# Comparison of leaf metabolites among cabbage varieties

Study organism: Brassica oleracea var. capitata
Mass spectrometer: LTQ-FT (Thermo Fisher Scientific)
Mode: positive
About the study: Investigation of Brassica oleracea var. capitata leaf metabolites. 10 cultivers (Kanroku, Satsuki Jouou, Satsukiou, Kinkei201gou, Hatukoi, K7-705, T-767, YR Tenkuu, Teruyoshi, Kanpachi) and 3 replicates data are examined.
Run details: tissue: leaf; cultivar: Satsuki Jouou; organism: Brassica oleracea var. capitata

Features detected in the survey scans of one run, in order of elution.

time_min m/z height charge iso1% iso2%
8.96 811.903 6.7e3 - - -
8.99 171.076 1.2e4 - - -
9.02 1140.655 5.4e3 - - -
9.02 344.083 5.2e3 - - -
9.06 441.066 2.5e4 - - -
9.06 381.035 1.5e4 - - -
9.06 610.306 5.7e3 - - -
9.09 810.900 3.4e4 - - -
9.09 377.068 2.3e4 - - -
9.09 1120.727 2.1e4 - - -
9.12 171.076 2.0e4 - - -
9.12 1101.735 6.9e3 - - -
9.12 424.040 6.8e3 - - -
9.17 223.471 5.3e3 - - -
9.24 469.353 1.6e4 - - -
9.27 360.150 1.4e4 - - -
9.27 626.278 5.2e3 - - -
9.27 249.201 4.8e3 - - -
9.30 198.185 8.2e3 - - -
9.34 641.270 1.1e4 - - -
9.34 207.159 5.3e3 - - -
9.39 811.918 2.5e4 - - -
9.39 224.185 1.3e4 - - -
9.39 607.264 8.6e3 - - -
9.42 1124.679 1.2e4 - - -
9.42 195.087 1.2e4 - - -
9.49 324.207 7.7e3 - - -
9.49 235.186 5.0e3 - - -
9.52 210.061 1.7e4 - - -
9.55 249.206 2.1e4 - - -
9.55 382.029 1.1e4 - - -
9.55 198.185 1.1e4 - - -
9.60 1123.677 1.6e4 - - -
9.60 834.407 7.3e3 - - -
9.67 236.184 2.7e4 - - -
9.67 282.278 5.8e3 - - -
9.70 811.401 2.2e4 - - -
9.70 610.295 7.0e3 - - -
9.70 1118.765 5.3e3 - - -
9.74 195.087 8.4e3 - - -
